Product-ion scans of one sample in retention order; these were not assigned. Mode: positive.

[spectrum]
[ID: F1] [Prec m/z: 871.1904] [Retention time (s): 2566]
# mz	RA
226.9479	89
359.0556	100
362.9202	48
366.9844	32
430.9077	46
433.0764	42
467.1001	48
474.9146	29
541.1084	89
566.8713	58
634.8759	40
669.1340	29
669.3603	31
835.6816	32

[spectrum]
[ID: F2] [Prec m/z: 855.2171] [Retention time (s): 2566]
# mz	RA
184.0722	44
224.0664	40
226.9536	41
355.0704	83
356.0695	90
357.0667	68
358.0588	37
371.1006	60
372.0978	68
373.0968	100
374.1042	64
429.0881	44
431.0804	60
448.1161	43

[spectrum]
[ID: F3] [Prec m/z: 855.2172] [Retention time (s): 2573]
# mz	RA
184.0735	2
223.0680	2
226.9537	2
294.9402	2
299.0742	3
355.0762	4
356.0782	2
357.0747	2
371.1073	2
372.1074	3
373.1038	3
374.1009	2
429.0909	2
855.2160	100

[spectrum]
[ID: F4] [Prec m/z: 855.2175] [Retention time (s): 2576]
# mz	RA
226.9512	2
297.0782	3
355.0673	7
356.0654	4
357.0681	9
371.1053	5
372.1053	2
373.0957	4
374.1086	3
429.0923	4
430.0865	2
448.1171	2
853.1796	4
855.2065	100

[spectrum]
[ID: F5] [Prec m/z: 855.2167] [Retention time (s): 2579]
# mz	RA
184.0705	100
243.9376	56
297.0795	64
299.0599	57
356.0646	93
357.0660	67
359.0209	66
362.9241	77
371.0978	64
372.1036	89
373.1008	56
429.0880	57
430.9143	71
446.1160	67

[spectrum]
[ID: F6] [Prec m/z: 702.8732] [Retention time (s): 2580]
# mz	RA
156.9528	3
158.9640	23
226.9496	100
227.9535	8
228.9637	4
257.9633	2
294.9377	18
313.1759	3
313.2720	2
335.2231	2
362.9263	18
430.9078	5
498.9015	3
569.2915	3

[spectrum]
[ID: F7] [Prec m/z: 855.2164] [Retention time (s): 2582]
# mz	RA
184.0731	4
223.0599	3
226.9510	4
297.0782	3
299.0681	3
300.0634	2
355.0645	5
356.0738	5
371.1066	4
372.0997	5
373.0949	5
429.0880	3
448.1182	3
855.2039	100

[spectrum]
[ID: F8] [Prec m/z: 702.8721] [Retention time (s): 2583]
# mz	RA
90.9804	3
158.9637	21
226.9509	100
226.9925	3
227.1193	3
227.9524	9
294.9377	17
333.2028	3
362.9232	22
363.9287	4
430.9098	3
498.8901	5
566.8945	2
639.5011	2

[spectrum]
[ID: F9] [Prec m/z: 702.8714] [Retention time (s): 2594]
# mz	RA
90.9770	5
158.9640	21
226.9523	100
227.9558	3
228.9592	5
289.1727	3
294.9381	21
295.9406	4
312.1726	3
362.9256	23
363.9304	5
430.9143	5
430.9798	4
498.8858	4

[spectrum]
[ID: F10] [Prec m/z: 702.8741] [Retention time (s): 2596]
# mz	RA
90.9790	3
158.9630	22
159.9622	3
226.9513	100
294.9407	19
295.9443	4
308.3029	3
337.2421	3
360.0312	3
362.9276	16
430.9153	14
431.8930	3
565.2913	3
566.8761	3

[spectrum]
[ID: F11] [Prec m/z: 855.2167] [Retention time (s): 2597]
# mz	RA
184.0740	12
223.0684	9
226.9518	10
294.9442	6
299.0782	7
355.0783	5
357.0681	6
372.1091	8
373.1037	9
431.0940	8
432.0914	6
446.8929	7
853.1683	8
855.2069	100

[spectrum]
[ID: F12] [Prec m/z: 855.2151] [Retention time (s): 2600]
# mz	RA
158.9646	10
184.0739	18
226.9532	20
242.9258	17
310.9116	14
312.0359	14
355.0751	11
358.0701	12
362.9193	19
371.1018	14
373.1024	14
430.0946	10
430.9125	11
855.2089	100

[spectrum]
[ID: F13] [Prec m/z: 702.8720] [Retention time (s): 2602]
# mz	RA
90.9788	3
158.9636	11
217.1481	3
223.0626	3
225.8868	2
226.9516	100
227.9574	4
294.9399	19
362.9264	35
364.9101	3
430.9150	7
441.3079	3
498.9070	5
633.4479	4

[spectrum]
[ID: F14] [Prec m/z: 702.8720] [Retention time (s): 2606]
# mz	RA
90.9793	4
158.9650	15
226.9526	100
227.9585	4
277.8483	2
294.9408	21
310.9736	2
362.9273	24
364.9297	4
430.9209	6

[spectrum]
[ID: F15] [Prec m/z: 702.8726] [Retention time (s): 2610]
# mz	RA
158.9647	17
198.9468	3
226.8777	2
226.9529	100
227.9567	5
228.9537	5
244.9702	2
294.9460	13
297.0822	3
356.0708	2
362.9275	22
430.9192	5
634.8992	3
643.1727	2

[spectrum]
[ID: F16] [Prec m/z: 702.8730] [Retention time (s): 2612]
# mz	RA
158.9641	14
226.9528	100
227.9557	8
294.9395	18
296.9418	2
296.9998	5
307.2995	2
361.4452	3
362.9296	19
364.2632	2
430.9137	7
638.8735	2
659.2933	3
660.2893	2

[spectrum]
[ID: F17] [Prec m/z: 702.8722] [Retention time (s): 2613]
# mz	RA
90.9762	2
154.1006	3
158.9661	21
223.0604	3
225.9413	2
226.9529	100
227.9586	5
230.9633	2
294.9396	18
295.9374	2
301.2196	5
362.9323	15
430.9187	11
498.9090	4

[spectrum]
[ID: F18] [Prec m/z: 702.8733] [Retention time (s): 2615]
# mz	RA
158.9635	14
159.9675	3
225.0384	2
226.9522	100
227.9557	2
294.9393	15
296.9471	3
297.0842	2
362.9252	19
363.9312	2
430.9144	7
447.3466	2
566.8775	2
660.2756	3

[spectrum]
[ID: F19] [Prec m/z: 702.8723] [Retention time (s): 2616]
# mz	RA
158.9645	30
226.9517	100
227.9527	7
228.9556	3
244.9814	3
294.9412	9
295.9514	6
355.0866	4
362.9304	26
363.9310	5
430.8435	3
430.9168	10
431.9281	5
498.9108	8

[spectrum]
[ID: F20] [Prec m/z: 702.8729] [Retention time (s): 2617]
# mz	RA
158.9628	26
159.9643	4
226.9510	100
227.9592	11
228.9566	4
294.9398	22
295.9384	5
324.1552	3
336.2371	3
360.0408	3
362.9276	14
413.2695	3
430.9180	10
498.8867	3

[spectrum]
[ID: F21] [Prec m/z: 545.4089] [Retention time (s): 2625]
# mz	RA
135.0012	100
179.0060	28
193.0523	60
194.0503	32
209.0482	54
277.1415	41
293.1352	31
343.1368	31
383.2161	29
461.3484	28
462.3158	29
481.2736	24
542.8320	29
543.3716	26

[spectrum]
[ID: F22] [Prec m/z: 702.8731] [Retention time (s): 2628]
# mz	RA
158.9665	12
176.9810	2
199.9885	3
226.9534	100
227.9592	4
294.9389	24
319.2220	2
362.7463	2
362.9265	24
364.9358	3
371.1142	3
430.9146	5
565.2881	3
570.3532	2

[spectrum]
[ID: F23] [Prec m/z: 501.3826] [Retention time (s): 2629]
# mz	RA
90.9739	1
158.9655	36
159.9698	1
162.0194	2
175.0187	2
176.9680	2
226.9532	21
229.0032	2
294.9355	3
365.1376	2
437.2346	2
493.9840	2
499.3615	3
501.3792	100

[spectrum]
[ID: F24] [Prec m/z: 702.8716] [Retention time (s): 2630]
# mz	RA
145.0139	3
158.9650	6
221.9948	3
226.9518	100
227.9542	9
228.9509	4
256.8395	3
294.9392	24
338.1047	3
362.9317	25
363.9348	9
364.9318	4
430.9153	12
498.8990	6

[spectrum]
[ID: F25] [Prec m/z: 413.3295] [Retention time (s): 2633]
# mz	RA
274.0313	3
367.8858	3
413.3238	100

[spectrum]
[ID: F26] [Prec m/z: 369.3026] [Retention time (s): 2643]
# mz	RA
111.0456	79
142.9467	92
237.1174	79
287.1324	100
326.2487	92
328.3098	79

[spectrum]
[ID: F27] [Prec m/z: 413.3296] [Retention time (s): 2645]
# mz	RA
411.2769	7
411.3158	4
413.3239	100

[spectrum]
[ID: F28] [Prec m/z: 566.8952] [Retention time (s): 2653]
# mz	RA
90.9750	4
158.9642	37
193.1160	3
211.1265	5
226.9499	100
227.9544	3
228.9525	3
294.9388	4
362.9278	8
377.2660	36
378.2664	10
381.2636	18
382.2689	6
565.2899	3

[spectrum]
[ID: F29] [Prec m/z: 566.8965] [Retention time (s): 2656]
# mz	RA
90.9766	11
158.9658	66
212.1358	4
226.9520	100
227.0333	5
227.9617	9
228.9590	4
294.9448	7
377.2695	50
378.1843	4
378.2722	15
381.2622	26
382.2687	13
565.2965	5

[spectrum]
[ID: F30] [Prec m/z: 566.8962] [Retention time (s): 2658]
# mz	RA
158.9661	48
159.9729	8
211.1301	12
226.9539	100
227.9573	5
228.9609	4
294.9430	7
362.9273	5
377.2702	48
378.2755	16
381.2630	31
381.3241	4
382.2862	6
565.3023	4

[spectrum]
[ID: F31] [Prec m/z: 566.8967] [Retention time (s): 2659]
# mz	RA
90.9751	4
158.9652	57
159.9656	6
160.9706	5
211.1325	12
226.9526	100
227.9592	5
228.9608	6
294.9411	15
311.2365	7
377.2703	45
378.2737	15
381.2620	33
382.2638	13

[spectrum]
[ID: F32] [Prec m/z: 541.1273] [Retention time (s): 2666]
# mz	RA
171.1429	6
174.9355	9
200.9610	5
207.1042	5
270.9685	8
281.0468	5
283.0476	5
299.0775	7
301.0621	7
302.0614	5
452.2281	5
493.3034	5
539.3364	7
541.1199	100

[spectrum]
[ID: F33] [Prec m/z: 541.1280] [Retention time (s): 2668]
# mz	RA
135.0039	10
135.1166	5
153.1259	5
158.9618	10
225.0587	5
228.0516	6
266.9775	5
283.0542	6
289.0942	5
300.0670	7
339.1570	7
346.9816	9
348.9897	5
541.1210	100

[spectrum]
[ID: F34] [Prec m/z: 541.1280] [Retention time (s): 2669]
# mz	RA
129.9867	4
132.9947	3
135.0020	4
135.1220	3
148.0680	3
158.9658	8
167.0556	4
169.0559	5
171.0316	3
179.0761	3
326.9653	3
497.2700	4
539.2320	5
541.1213	100

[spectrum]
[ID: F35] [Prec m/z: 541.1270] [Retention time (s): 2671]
# mz	RA
129.9876	7
135.0015	5
147.0634	3
148.0630	3
149.0449	3
151.0495	3
153.1247	4
226.9563	6
240.0859	4
270.9845	4
303.2127	3
359.0245	3
363.0292	4
541.1232	100

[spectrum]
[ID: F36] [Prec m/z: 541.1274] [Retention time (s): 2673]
# mz	RA
135.0022	2
147.0628	3
147.0797	2
149.0431	2
151.0464	2
200.9500	2
270.9798	3
273.1760	3
285.0461	2
300.0669	2
301.0618	4
347.9637	2
541.1199	100

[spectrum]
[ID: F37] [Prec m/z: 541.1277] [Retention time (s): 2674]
# mz	RA
129.9937	57
135.0043	84
149.0685	51
226.9507	46
270.9803	46
281.0468	87
291.2378	76
299.0667	51
301.0578	100
302.0472	46
416.0307	51
538.3187	59
539.3538	38

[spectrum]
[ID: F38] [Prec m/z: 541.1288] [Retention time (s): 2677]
# mz	RA
129.9874	70
149.0464	96
150.0417	70
200.9504	100
208.1105	78
215.1334	70
231.0435	96
267.1275	82
272.9895	82
301.0665	93
418.0666	74
441.2942	85
511.3174	85
538.6182	74

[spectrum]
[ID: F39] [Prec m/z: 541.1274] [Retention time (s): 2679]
# mz	RA
129.9854	3
149.0425	2
163.0023	2
239.0933	2
283.0485	2
299.0584	4
300.0599	2
301.0613	2
302.0540	3
340.1623	2
343.0325	2
483.3669	2
497.2782	2
541.1223	100

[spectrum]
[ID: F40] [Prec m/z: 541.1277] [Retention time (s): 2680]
# mz	RA
135.0029	4
149.0452	3
151.0449	3
158.9635	3
167.0717	3
201.0131	2
223.0806	3
300.0685	3
301.2188	3
340.1556	3
347.9820	3
389.2452	3
418.0436	3
541.1240	100

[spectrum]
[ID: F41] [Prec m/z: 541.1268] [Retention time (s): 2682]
# mz	RA
135.0015	2
168.0603	2
170.0822	2
200.9475	3
287.0006	2
301.2263	2
345.9825	4
475.3063	2
497.2727	2
537.6183	2
538.3672	2
539.2878	4
539.3642	3
541.1239	100

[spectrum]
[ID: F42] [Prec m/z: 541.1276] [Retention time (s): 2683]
# mz	RA
129.9882	4
136.1232	2
149.0482	3
197.9805	3
241.0894	3
281.0572	3
282.0613	4
300.0632	4
301.0703	2
357.0734	2
511.3250	3
527.8635	3
539.4478	3
541.1255	100

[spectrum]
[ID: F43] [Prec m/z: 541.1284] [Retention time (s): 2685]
# mz	RA
129.9995	2
135.0050	3
149.0490	5
150.0547	2
240.1055	2
300.0643	3
301.0582	3
328.9755	2
345.1733	2
346.9752	3
401.2814	2
447.7193	2
539.2400	2
541.1235	100

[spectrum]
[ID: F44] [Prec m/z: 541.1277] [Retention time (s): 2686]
# mz	RA
90.9775	2
135.0051	4
149.0496	3
150.0523	3
158.9665	2
167.0516	2
227.0426	4
265.9604	2
270.9767	2
284.0643	2
303.0618	2
343.0156	3
418.0406	3
541.1255	100

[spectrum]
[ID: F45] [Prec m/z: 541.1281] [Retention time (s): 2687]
# mz	RA
135.0028	4
149.0422	3
158.9690	2
167.0575	4
169.0549	4
200.9516	4
258.1358	2
270.9777	3
272.9846	2
283.2606	2
300.0719	2
362.0504	2
506.1182	2
541.1256	100

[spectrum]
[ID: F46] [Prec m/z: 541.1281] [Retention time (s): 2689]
# mz	RA
129.9907	2
135.0024	7
151.0444	2
158.9640	2
167.0502	2
224.0772	2
241.0986	2
242.2083	2
301.0634	4
302.0596	3
344.9775	2
470.3130	2
538.2570	2
541.1257	100

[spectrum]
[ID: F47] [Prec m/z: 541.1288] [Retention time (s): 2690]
# mz	RA
129.9882	2
135.0099	4
159.9734	2
200.9460	2
225.0546	2
293.1303	2
301.0616	3
302.0656	2
339.1605	2
355.0821	2
361.0296	2
417.0359	2
437.2379	2
541.1254	100

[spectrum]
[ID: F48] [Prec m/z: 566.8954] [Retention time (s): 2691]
# mz	RA
91.9835	5
158.9655	58
161.0238	4
226.9531	100
228.9587	6
349.2398	13
353.2325	7
377.2681	6
381.2624	7
405.3031	7
409.2960	8
433.2596	5
553.2512	4
565.2979	5

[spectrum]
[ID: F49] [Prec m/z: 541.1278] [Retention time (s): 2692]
# mz	RA
132.9887	2
149.0456	2
200.9604	2
266.9601	2
281.0535	2
299.0601	2
300.9367	2
301.0685	4
342.0183	2
345.1290	2
347.9829	2
418.0447	2
477.2248	2
541.1246	100

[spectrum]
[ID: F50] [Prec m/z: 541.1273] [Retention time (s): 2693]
# mz	RA
109.0423	2
129.9871	2
135.0052	2
147.0617	2
158.9659	3
165.0811	2
169.0415	2
226.9476	2
270.9812	2
299.0631	2
300.0647	2
402.0326	2
418.0478	3
541.1251	100

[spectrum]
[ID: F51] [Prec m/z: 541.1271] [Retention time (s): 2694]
# mz	RA
135.0060	3
149.0461	2
158.9619	2
167.0585	2
197.9777	2
202.9862	2
221.1166	2
240.9659	2
270.9744	2
281.0462	2
301.0644	2
346.9804	2
484.2657	3
541.1251	100

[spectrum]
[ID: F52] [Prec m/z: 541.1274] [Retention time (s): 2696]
# mz	RA
129.9849	3
135.0036	4
149.0456	2
151.0450	2
158.9644	2
167.0536	2
202.9891	4
223.0931	2
226.0520	3
226.9574	2
281.0547	3
301.0590	4
539.2908	2
541.1251	100

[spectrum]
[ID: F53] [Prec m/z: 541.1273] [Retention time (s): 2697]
# mz	RA
129.9858	3
135.0022	6
147.0751	2
148.0664	2
200.9524	4
223.0603	2
225.0634	2
226.9518	3
283.2738	2
301.0536	4
303.0582	3
344.0473	3
538.4228	2
541.1249	100

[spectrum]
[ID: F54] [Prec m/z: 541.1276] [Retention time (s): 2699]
# mz	RA
135.0054	4
158.9678	2
167.0513	2
200.9548	4
224.0589	2
225.0393	4
270.9784	3
281.0555	3
286.0277	3
300.0573	3
301.0585	2
345.9727	2
418.0312	4
541.1238	100

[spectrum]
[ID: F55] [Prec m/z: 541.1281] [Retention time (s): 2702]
# mz	RA
135.0032	5
142.9383	2
148.0684	2
208.0336	2
228.9604	2
267.9608	2
282.0445	4
283.0562	2
300.0647	2
301.0599	3
344.9727	2
359.0551	2
417.0356	2
541.1227	100

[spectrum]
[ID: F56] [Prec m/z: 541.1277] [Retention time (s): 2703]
# mz	RA
129.9913	5
135.0022	6
147.0704	3
148.0656	3
149.0447	3
223.0591	3
226.9545	3
283.0527	8
299.0610	4
300.0576	4
301.0606	5
339.1490	3
539.3383	3
541.1215	100

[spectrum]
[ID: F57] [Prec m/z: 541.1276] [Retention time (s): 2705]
# mz	RA
135.0032	100
148.0671	31
149.0753	31
177.1405	29
254.9859	29
270.9699	32
282.0469	48
283.0529	31
299.0636	53
329.2540	31
344.0211	27
361.0284	27
444.9035	30
501.4215	31

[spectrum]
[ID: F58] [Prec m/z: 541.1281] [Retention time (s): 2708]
# mz	RA
129.9893	43
135.0030	75
149.0411	65
167.0546	45
197.9806	45
233.1092	75
240.0960	45
270.9813	49
283.0529	100
301.0589	49
346.3553	47
417.0383	71
419.0233	45
537.6131	45

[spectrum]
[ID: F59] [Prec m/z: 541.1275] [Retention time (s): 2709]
# mz	RA
129.9817	43
135.0053	100
149.0604	45
158.9630	96
214.1644	47
222.0812	45
224.0633	49
266.1284	47
283.0542	47
300.0593	45
402.2954	87
403.3004	51
498.3306	47
538.3875	75

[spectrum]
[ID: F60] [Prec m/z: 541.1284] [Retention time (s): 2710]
# mz	RA
106.9413	36
135.0014	100
147.0631	34
151.0406	36
167.0516	34
169.0518	38
202.9890	39
265.9603	59
270.9756	61
300.0623	51
301.0605	62
302.0624	36
346.9756	57
402.3046	56

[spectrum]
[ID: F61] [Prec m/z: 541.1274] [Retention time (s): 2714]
# mz	RA
135.0022	67
158.9613	46
167.0568	25
197.9804	28
200.9499	25
201.9590	25
276.9370	25
299.0575	49
301.0535	39
345.9740	28
348.9836	25
402.2994	100
417.0331	38
418.0222	28

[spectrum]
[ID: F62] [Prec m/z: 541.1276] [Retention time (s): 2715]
# mz	RA
116.9895	13
129.9840	14
135.0023	42
185.1223	13
223.0809	13
226.9524	14
240.0896	14
269.1308	17
299.0576	21
300.0561	14
301.0558	20
401.2944	17
402.3003	100
403.3055	48

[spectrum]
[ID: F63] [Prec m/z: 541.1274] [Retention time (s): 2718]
# mz	RA
129.9832	41
134.9992	63
147.0679	49
149.0459	36
222.0901	41
226.9644	34
288.0992	36
300.0671	36
344.9614	39
401.2922	78
402.2958	100
417.0441	41
453.1988	32
538.3321	32

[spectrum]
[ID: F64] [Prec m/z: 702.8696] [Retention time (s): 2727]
# mz	RA
90.9778	10
158.9638	20
203.1250	3
226.9502	100
227.9563	9
228.9500	5
294.9375	31
333.2003	4
362.9246	28
413.2675	4
430.9101	8
500.9443	3
659.2868	4
661.2053	4

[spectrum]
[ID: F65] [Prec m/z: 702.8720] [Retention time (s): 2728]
# mz	RA
123.0449	3
158.9630	24
158.9843	2
167.0672	2
226.9497	100
227.9541	8
228.9585	4
294.9367	21
296.9468	4
337.2207	2
362.9254	17
430.9091	5
434.2765	3
665.5791	2

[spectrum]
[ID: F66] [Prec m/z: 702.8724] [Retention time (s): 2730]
# mz	RA
90.9762	3
158.9635	27
226.9501	100
227.9531	6
294.9337	26
329.2283	3
349.2293	5
361.8525	4
362.9225	26
363.9342	4
409.2675	3
430.9033	9
431.9120	4
659.2776	3

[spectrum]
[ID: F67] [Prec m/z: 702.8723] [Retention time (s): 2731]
# mz	RA
139.0390	2
158.9635	14
179.1121	3
209.0912	3
226.9494	100
227.9530	7
228.9553	4
293.2081	2
294.9360	21
359.1306	3
362.9224	16
428.1616	2
430.9123	10
498.9019	4

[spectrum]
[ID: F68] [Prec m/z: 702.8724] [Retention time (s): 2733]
# mz	RA
158.9624	16
207.2208	4
226.9504	100
227.9533	8
228.9504	4
294.9362	12
349.2257	2
362.9248	23
379.2488	3
430.9126	9
431.9181	3
498.8993	7
638.3829	3
659.3156	3

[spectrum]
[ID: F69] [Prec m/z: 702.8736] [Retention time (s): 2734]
# mz	RA
90.9782	3
158.9624	15
226.9500	100
227.9529	4
228.9591	6
265.9668	3
294.9371	15
319.2361	3
362.9245	17
363.9267	2
408.2991	3
430.9128	4
435.8987	3
637.4893	2

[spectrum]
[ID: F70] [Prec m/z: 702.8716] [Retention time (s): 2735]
# mz	RA
132.8518	3
141.1171	3
158.9635	17
219.2139	3
226.9496	100
227.9540	11
294.8997	3
294.9364	28
301.2194	3
362.9252	25
363.9333	5
430.9165	9
430.9976	3
566.4600	3

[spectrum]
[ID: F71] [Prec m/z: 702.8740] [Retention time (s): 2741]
# mz	RA
158.9638	23
187.1252	2
226.9509	100
227.9549	4
228.9580	5
263.2313	2
294.9359	16
295.9530	2
297.0014	2
333.2066	3
362.4253	2
362.9273	17
429.0730	3
430.9055	9

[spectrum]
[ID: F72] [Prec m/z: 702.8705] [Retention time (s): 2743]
# mz	RA
153.0913	3
158.9646	31
159.9682	3
226.9506	100
281.0403	3
294.9411	21
296.9872	3
333.1996	3
362.9254	20
363.9361	2
364.9292	3
430.9116	9
500.8887	3
635.5452	3

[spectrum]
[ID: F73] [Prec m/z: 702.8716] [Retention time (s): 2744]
# mz	RA
73.9968	4
158.9643	35
160.9720	3
226.9513	100
253.8325	5
294.9384	19
295.9491	3
319.2375	3
349.2497	3
362.9270	25
363.9292	6
371.0963	3
430.9145	7
637.4869	3

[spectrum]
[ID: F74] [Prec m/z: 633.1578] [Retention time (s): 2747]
# mz	RA
158.9636	34
223.0627	3
226.9510	100
227.9556	7
228.9526	3
294.9417	5
349.3419	2
362.9272	11
374.1047	2
430.9284	3
631.4249	3
631.5527	3

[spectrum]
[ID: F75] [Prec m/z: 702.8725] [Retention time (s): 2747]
# mz	RA
158.9627	15
159.9692	3
160.9641	3
211.0184	5
226.9512	100
227.9521	10
294.9383	22
362.9255	19
363.9306	4
363.9620	3
364.9391	3
430.9119	9
430.9844	4
633.1443	3

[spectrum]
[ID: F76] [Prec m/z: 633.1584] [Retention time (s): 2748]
# mz	RA
90.9744	3
158.9628	24
216.2415	2
223.0702	2
225.0635	4
226.9508	100
227.9546	3
261.1472	2
294.9371	10
295.0934	3
299.0730	2
359.1608	2
362.9211	2
631.5583	4

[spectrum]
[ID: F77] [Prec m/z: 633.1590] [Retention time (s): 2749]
# mz	RA
90.9767	4
158.9644	18
160.9738	2
226.9511	100
227.9509	7
285.0120	3
294.9360	14
355.0594	6
357.0684	5
362.9244	7
430.9129	3
626.7360	3
631.4689	4
631.5569	4

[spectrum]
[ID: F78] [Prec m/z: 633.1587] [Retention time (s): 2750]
# mz	RA
158.9629	21
223.0623	4
226.9505	100
227.9566	4
267.0102	2
294.9407	12
302.0666	2
356.0720	4
357.0674	3
358.0602	4
362.9263	6
430.9133	3
541.3685	3
631.4467	4

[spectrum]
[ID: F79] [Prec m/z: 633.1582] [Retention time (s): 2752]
# mz	RA
158.9632	31
176.9765	5
223.0654	3
224.0659	5
226.9511	100
227.9538	5
294.9378	9
300.0692	3
301.0598	4
356.0707	4
357.0722	6
358.0641	7
362.9272	4
412.0929	4

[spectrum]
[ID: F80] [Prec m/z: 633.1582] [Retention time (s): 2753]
# mz	RA
158.9638	32
225.0661	6
226.9507	100
294.9384	16
299.0599	5
300.0495	6
301.0627	5
342.0174	4
355.0621	7
356.0763	5
357.0635	6
361.0245	5
362.9263	8
374.1045	9

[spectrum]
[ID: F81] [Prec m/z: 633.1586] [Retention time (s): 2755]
# mz	RA
158.9644	21
226.0577	5
226.9503	100
227.9515	4
228.9519	3
268.9919	3
294.9367	9
299.0652	4
356.0688	4
357.0670	10
362.9221	8
430.9141	3
631.4044	3
631.4490	4

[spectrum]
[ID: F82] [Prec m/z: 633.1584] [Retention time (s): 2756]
# mz	RA
158.9646	4
223.0664	1
226.9523	17
227.9554	1
294.9368	1
355.0681	1
356.0730	1
357.0691	2
358.0584	1
373.1034	1
430.9139	1
431.0929	1
432.0903	1
633.1516	100

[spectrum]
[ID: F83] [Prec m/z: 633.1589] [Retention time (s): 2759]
# mz	RA
158.9641	5
223.0618	1
224.0656	1
225.0522	1
226.9521	18
227.9568	1
294.9393	2
301.0644	1
355.0760	1
356.0739	1
357.0669	2
358.0710	1
362.9280	2
633.1520	100

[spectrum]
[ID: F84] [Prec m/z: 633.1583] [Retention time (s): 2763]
# mz	RA
158.9639	33
223.0694	5
225.0594	3
226.9514	100
227.9548	6
294.9415	11
301.0590	3
355.0750	3
356.0721	3
357.0653	4
358.0671	4
359.0829	3
362.9293	7
631.4489	3

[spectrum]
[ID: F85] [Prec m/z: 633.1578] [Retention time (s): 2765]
# mz	RA
90.9762	6
158.9636	24
223.0531	3
226.9512	100
227.9555	6
228.9519	2
294.9362	10
300.0607	2
301.0805	2
355.0702	2
357.0652	3
359.0338	3
362.9245	8
631.1599	3

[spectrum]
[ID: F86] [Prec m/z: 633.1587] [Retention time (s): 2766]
# mz	RA
129.9305	3
158.9655	21
159.9685	3
226.9517	98
227.9588	3
287.0155	4
294.9360	17
347.3352	2
356.0756	6
357.0769	4
362.9311	3
430.9126	3
631.4249	3
633.1497	100

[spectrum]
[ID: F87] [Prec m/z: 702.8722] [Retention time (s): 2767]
# mz	RA
157.1180	3
158.9629	18
226.9511	100
227.9561	2
244.9840	3
289.1248	3
294.9389	19
359.0427	2
362.9254	28
363.9288	5
430.9142	10
498.9158	3
642.6187	3
664.6090	3

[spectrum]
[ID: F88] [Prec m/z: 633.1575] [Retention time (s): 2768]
# mz	RA
158.9642	24
159.9693	3
226.9518	100
227.9568	3
264.2647	2
292.9233	2
294.9392	13
362.9289	4
363.9221	4
388.2938	2
431.9280	2
631.4472	2
631.5229	3
633.1486	64

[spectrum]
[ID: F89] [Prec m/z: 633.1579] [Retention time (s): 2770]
# mz	RA
109.0997	3
158.9639	17
226.9499	100
227.9534	4
228.9583	3
266.2819	3
268.3027	2
294.9383	13
313.1997	3
358.0644	3
360.0952	3
362.9282	7
363.9238	3
631.4105	7

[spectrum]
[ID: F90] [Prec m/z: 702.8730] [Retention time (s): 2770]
# mz	RA
110.9006	3
158.9631	25
226.8025	3
226.9492	100
227.9538	7
294.9368	24
295.9445	3
333.2035	5
362.9255	16
363.1807	3
430.9147	6
497.1459	3
633.4426	3
683.5287	3

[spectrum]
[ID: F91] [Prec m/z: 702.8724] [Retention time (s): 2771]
# mz	RA
90.9731	2
158.9622	19
164.0115	2
186.1180	2
226.9488	100
227.9564	2
228.9519	4
294.9356	19
295.9486	3
362.9214	26
430.9044	9
498.8903	4
524.8552	2

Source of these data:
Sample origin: Pseudomonas aeruginosa
Mass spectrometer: maXis
Preparation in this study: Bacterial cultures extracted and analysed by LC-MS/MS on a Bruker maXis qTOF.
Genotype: phzF2 transposon insertion mutant
Strain: PAO1 phzF2 transposon mutant
Treatment: phenazine-1-carboxylic acid
Study: Paeruginosa PAO1 - PhzF2 metabolomics
Repository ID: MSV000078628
